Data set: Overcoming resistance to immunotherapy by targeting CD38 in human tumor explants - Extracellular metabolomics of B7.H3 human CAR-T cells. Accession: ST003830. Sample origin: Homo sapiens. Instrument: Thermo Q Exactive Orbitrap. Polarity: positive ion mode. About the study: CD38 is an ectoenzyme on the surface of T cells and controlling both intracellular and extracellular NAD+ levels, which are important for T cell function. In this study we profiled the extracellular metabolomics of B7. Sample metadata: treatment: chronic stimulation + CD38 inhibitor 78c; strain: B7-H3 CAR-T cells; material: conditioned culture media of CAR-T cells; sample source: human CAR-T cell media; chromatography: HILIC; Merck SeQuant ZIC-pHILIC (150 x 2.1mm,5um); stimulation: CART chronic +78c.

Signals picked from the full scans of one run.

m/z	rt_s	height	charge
74.024	500	2.1e6	-
330.059	500	1.6e6	1
75.026	500	1.6e6	-
242.066	500	1.6e6	1
337.161	500	5.8e5	-
154.044	500	5.7e5	-
951.378	500	5.5e5	-
255.134	500	5.1e5	-
855.940	500	4.4e5	-
210.017	500	3.6e5	-
951.045	501	1.9e6	-
166.045	501	6.7e5	-
212.104	501	4.7e5	-
237.108	501	3.8e5	-
494.152	502	7.8e5	-
166.110	502	4.2e5	-
387.020	503	5.2e5	-
173.103	503	4.3e5	-
504.150	503	4.0e5	-
325.016	503	3.4e5	-
493.156	503	3.2e5	-
395.133	504	2.2e6	1
373.151	504	1.1e6	-
303.090	504	8.8e5	-
251.039	504	6.5e5	-
285.072	504	4.7e5	-
390.178	504	4.2e5	-
411.107	504	3.7e5	-
384.167	504	3.6e5	-
309.042	506	3.6e6	-
304.087	506	3.5e6	-
287.060	506	2.8e6	-
440.157	506	1.4e6	1
391.183	506	1.1e6	-
279.119	506	9.4e5	-
308.046	506	9.3e5	-
408.061	506	8.4e5	-
440.218	506	8.2e5	-
286.064	506	7.7e5	-
499.107	506	7.5e5	-
296.098	506	6.5e5	-
230.127	506	5.9e5	-
394.137	506	5.9e5	-
382.064	506	5.1e5	-
498.111	506	4.0e5	-
188.103	506	3.6e5	-
257.124	506	3.3e5	-
185.056	507	2.9e6	-
167.045	507	1.2e6	-
225.048	507	1.0e6	-
166.098	507	6.6e5	-
184.108	507	5.7e5	-
414.103	507	3.4e5	-
334.140	507	3.3e5	-
276.144	508	2.1e6	1
137.035	508	8.9e5	-
169.061	508	7.0e5	-
360.086	508	5.1e5	-
218.077	508	4.8e5	-
190.119	508	4.0e5	-
199.083	508	3.9e5	-
248.096	508	3.5e5	-
230.114	509	3.6e6	1
259.140	509	1.8e6	-
258.110	509	1.2e6	-
130.098	509	8.0e5	-
247.058	509	7.8e5	-
212.103	509	7.6e5	-
175.085	509	6.2e5	-
402.079	509	6.0e5	-
287.081	509	5.1e5	-
245.059	509	4.5e5	-
196.061	509	4.1e5	-
252.108	509	3.5e5	-
221.113	509	3.3e5	-
256.093	510	2.9e6	1
344.135	510	1.3e6	-
172.061	510	1.2e6	-
303.119	510	6.5e5	-
291.119	510	4.9e5	-
448.110	510	4.0e5	-
278.135	510	3.7e5	-
200.103	510	3.2e5	-
114.092	511	3.3e6	-
336.068	511	2.6e6	1
160.061	511	2.1e6	-
129.066	511	1.9e6	-
189.087	511	1.6e6	-
349.091	511	1.3e6	-
127.050	511	1.3e6	-
147.077	511	1.2e6	-
222.097	511	1.2e6	-
327.109	511	5.8e5	-
248.137	511	5.5e5	-
332.076	511	5.0e5	-
211.019	511	4.8e5	-
226.082	511	3.7e5	-
277.103	513	3.4e6	1
155.045	513	2.5e6	-
262.129	513	1.9e6	1
109.076	513	1.3e6	-
405.190	513	1.3e6	1
298.094	513	1.2e6	-
287.135	513	8.4e5	-
326.089	513	8.2e5	-
207.098	513	6.8e5	-
228.098	513	6.8e5	-
333.093	513	6.0e5	-
209.003	513	5.2e5	-
249.054	513	4.9e5	-
303.049	513	4.4e5	-
333.060	513	4.0e5	-
164.092	513	3.9e5	-
181.061	513	3.8e5	-
102.091	513	3.2e5	-
379.102	513	3.2e5	-
178.071	514	3.6e6	-
381.086	514	2.7e6	1
275.087	514	2.0e6	-
143.045	514	1.8e6	-
208.082	514	1.6e6	-
250.092	514	1.5e6	-
199.072	514	9.3e5	-
202.072	514	7.1e5	-
216.087	514	6.6e5	-
191.066	514	6.0e5	-
142.050	514	5.6e5	-
198.076	514	4.4e5	-
112.039	514	3.6e5	-
284.076	514	3.5e5	-
146.045	514	3.4e5	-
134.081	515	3.5e6	-
347.076	515	3.2e6	-
241.130	515	3.1e6	-
239.139	515	2.6e6	1
393.118	515	1.5e6	-
417.148	515	1.4e6	-
174.077	515	1.4e6	-
261.054	515	1.3e6	-
166.071	515	1.1e6	-
325.052	515	9.9e5	-
183.087	515	9.5e5	-
363.050	515	9.0e5	-
233.063	515	8.5e5	-
166.090	515	8.2e5	-
377.086	515	6.9e5	-
190.071	515	6.1e5	-
220.082	515	5.9e5	-
248.076	515	5.2e5	-
164.056	515	4.8e5	-
257.076	515	4.6e5	-
195.061	515	3.7e5	-
392.121	515	3.5e5	-
218.102	515	3.5e5	-
246.097	516	3.6e6	1
307.026	516	3.1e6	-
341.124	516	2.1e6	-
286.140	516	1.3e6	-
372.131	516	1.2e6	-
388.162	516	1.1e6	-
186.076	516	9.2e5	-
375.071	516	7.6e5	-
392.105	516	7.6e5	-
346.079	516	7.1e5	-
173.056	516	6.7e5	-
215.067	516	6.2e5	-
218.066	516	5.7e5	-
383.116	516	5.7e5	-
382.151	516	5.5e5	-
262.056	516	4.9e5	-
258.045	516	4.7e5	-
432.131	516	4.5e5	-
129.055	516	4.2e5	-
304.101	516	3.8e5	-
186.160	516	3.8e5	-
260.172	516	3.5e5	-
187.108	517	3.5e6	1
370.115	517	2.0e6	1
306.030	517	9.3e5	-
495.078	517	8.4e5	-
323.000	517	6.4e5	-
369.119	517	5.4e5	-
470.168	517	5.4e5	-
446.094	517	5.0e5	-
494.080	517	4.7e5	-
341.059	517	3.5e5	-
201.087	518	1.4e6	-
406.080	518	3.3e5	-
301.075	519	2.8e6	-
490.121	519	1.6e6	1
307.066	519	1.2e6	-
246.061	519	1.2e6	-
368.136	519	8.5e5	-
489.124	519	7.9e5	-
315.088	519	7.1e5	-
333.099	519	6.4e5	-
248.113	519	5.8e5	-
346.125	519	5.4e5	-
289.055	519	4.9e5	-
574.196	519	4.6e5	-
278.087	519	4.4e5	-
192.051	519	4.3e5	-
255.067	519	3.9e5	-
227.055	519	3.7e5	-
143.034	519	3.6e5	-
147.040	521	4.2e5	-
299.135	522	9.2e5	-
263.087	522	8.3e5	-
303.070	522	5.0e5	-
273.108	522	4.1e5	-
212.056	522	3.2e5	-
351.159	523	1.8e6	1
191.103	523	1.3e6	-
231.098	523	1.2e6	-
181.090	523	5.4e5	-
186.149	523	5.3e5	-
104.103	524	2.6e6	-
328.114	524	3.6e5	-
100.112	524	3.5e5	-
102.055	525	2.5e6	-
200.165	525	1.7e6	-
160.043	525	7.7e5	-
556.054	525	4.4e5	-
104.102	526	1.7e6	-
658.067	526	9.9e5	-
238.092	526	4.6e5	-
219.134	527	2.9e6	-
285.047	527	2.3e6	-
178.086	527	2.0e6	-
318.130	527	1.9e6	-
127.039	527	1.5e6	-
192.102	527	1.1e6	-
550.063	527	7.6e5	-
242.284	527	6.8e5	-
176.074	527	5.2e5	-
551.062	527	4.6e5	-
232.044	527	3.3e5	-
133.074	529	3.5e6	-
104.113	529	1.5e6	-
292.103	529	1.5e6	-
104.114	529	1.3e6	-
304.046	529	1.1e6	-
488.179	529	9.7e5	-
555.056	529	6.0e5	-
109.029	529	5.7e5	-
159.121	529	5.0e5	-
310.113	530	3.2e6	-
282.064	530	3.0e6	-
144.102	530	2.9e6	-
291.160	530	2.1e6	-
442.060	530	2.0e6	-
450.048	530	1.5e6	-
389.057	530	1.1e6	-
256.093	530	1.0e6	-
189.985	530	9.4e5	-
554.057	530	8.3e5	-
200.067	530	7.2e5	-
234.097	530	6.6e5	-
163.080	530	5.5e5	-
161.092	530	4.4e5	-
344.042	530	4.3e5	-
84.044	531	2.1e6	-
179.041	531	1.9e6	-
187.070	531	1.7e6	-
283.050	531	1.5e6	-
395.048	531	1.1e6	-
660.064	531	1.0e6	-
243.184	531	9.2e5	-
142.086	531	6.7e5	-
98.060	531	5.8e5	-
448.051	532	3.5e6	-
336.053	532	2.7e6	-
332.095	532	2.6e6	-
111.068	532	2.4e6	-
391.054	532	2.2e6	-
112.087	532	2.2e6	-
177.044	532	2.1e6	-
132.025	532	1.9e6	-
82.053	532	1.4e6	-
137.046	532	1.4e6	-
287.044	532	1.3e6	-
79.451	532	7.1e5	-
79.450	532	5.9e5	-
91.736	532	5.6e5	-
181.038	532	5.4e5	-
132.059	533	3.8e6	-
105.104	533	3.4e6	-
184.074	533	3.0e6	-
132.116	533	2.3e6	-
393.051	533	2.0e6	-
707.076	533	1.8e6	-
721.055	533	1.6e6	-
607.061	533	1.6e6	-
95.060	533	1.6e6	-
103.058	533	1.5e6	-
138.066	533	1.3e6	-
263.146	533	1.1e6	-
79.229	533	7.9e5	-
139.050	533	7.7e5	-
79.228	533	7.7e5	-
489.221	533	7.1e5	-
87.079	533	5.7e5	-
79.006	533	5.2e5	-
124.039	533	4.8e5	-
80.050	533	4.1e5	-
140.082	534	3.0e6	-
503.052	534	1.9e6	-
107.066	534	1.8e6	-
342.044	534	1.8e6	-
126.055	534	1.6e6	-
163.098	534	1.5e6	-
605.064	534	1.4e6	-
104.136	534	1.4e6	-
495.063	534	1.3e6	-
552.061	534	1.2e6	-
200.041	534	1.0e6	-
204.098	534	1.0e6	-
194.081	534	9.6e5	-
78.067	534	8.9e5	-
343.165	534	7.8e5	-
212.103	534	7.8e5	-
72.056	534	6.2e5	-
121.063	534	5.9e5	-
233.077	535	3.3e6	-
156.086	535	2.8e6	-
280.092	535	1.8e6	-
125.000	535	1.7e6	-
104.080	535	1.6e6	-
259.108	535	1.6e6	-
115.050	535	1.1e6	-
367.066	535	7.2e5	-
188.128	535	5.9e5	-
166.086	537	3.1e6	-
93.045	537	1.8e6	-
445.163	537	1.6e6	-
81.045	537	1.4e6	-
389.180	537	1.4e6	-
185.092	537	1.3e6	-
220.118	537	1.3e6	-
181.097	537	1.0e6	-
284.106	537	7.5e5	-
343.153	537	5.9e5	-
336.088	538	2.0e6	-
156.130	538	1.5e6	-
266.109	538	1.0e6	-
179.037	538	1.0e6	-
156.062	538	9.3e5	-
443.169	538	7.3e5	-
159.084	538	6.8e5	-
168.066	538	6.1e5	-
200.092	538	5.1e5	-
215.103	538	4.8e5	-
202.108	539	2.9e6	-
156.066	539	1.5e6	-
150.058	539	1.5e6	-
230.096	539	1.1e6	-
219.098	539	5.9e5	-
202.083	539	5.9e5	-
320.115	540	2.5e6	-
184.097	540	1.4e6	-
168.113	540	1.3e6	-
362.084	540	7.7e5	-
201.087	540	7.2e5	-
91.052	540	3.4e5	-
196.097	541	2.4e6	-
251.112	541	7.3e5	-
214.108	541	5.1e5	-
124.040	541	5.0e5	-
500.179	542	2.4e6	-
499.182	542	8.1e5	-
225.087	542	5.8e5	-
133.105	542	5.4e5	-
141.066	542	4.9e5	-
259.140	542	3.4e5	-
156.072	543	3.5e6	-
166.098	543	9.8e5	-
237.108	543	8.7e5	-
186.076	543	8.7e5	-
318.079	543	8.2e5	-
333.099	543	5.9e5	-
167.082	543	5.8e5	-
278.124	543	4.7e5	-
142.087	543	4.6e5	-
457.171	543	4.6e5	-
259.091	543	3.6e5	-
100.076	543	3.3e5	-
301.151	543	3.2e5	-
377.086	545	3.0e6	1
372.131	545	2.7e6	-
273.108	545	2.6e6	-
296.098	545	2.0e6	-
458.168	545	1.9e6	-
174.076	545	1.7e6	-
184.108	545	1.4e6	-
86.096	545	1.3e6	-
376.090	545	9.0e5	-
369.088	545	6.3e5	-
90.058	545	6.3e5	-
335.034	545	5.8e5	-
367.038	545	5.0e5	-
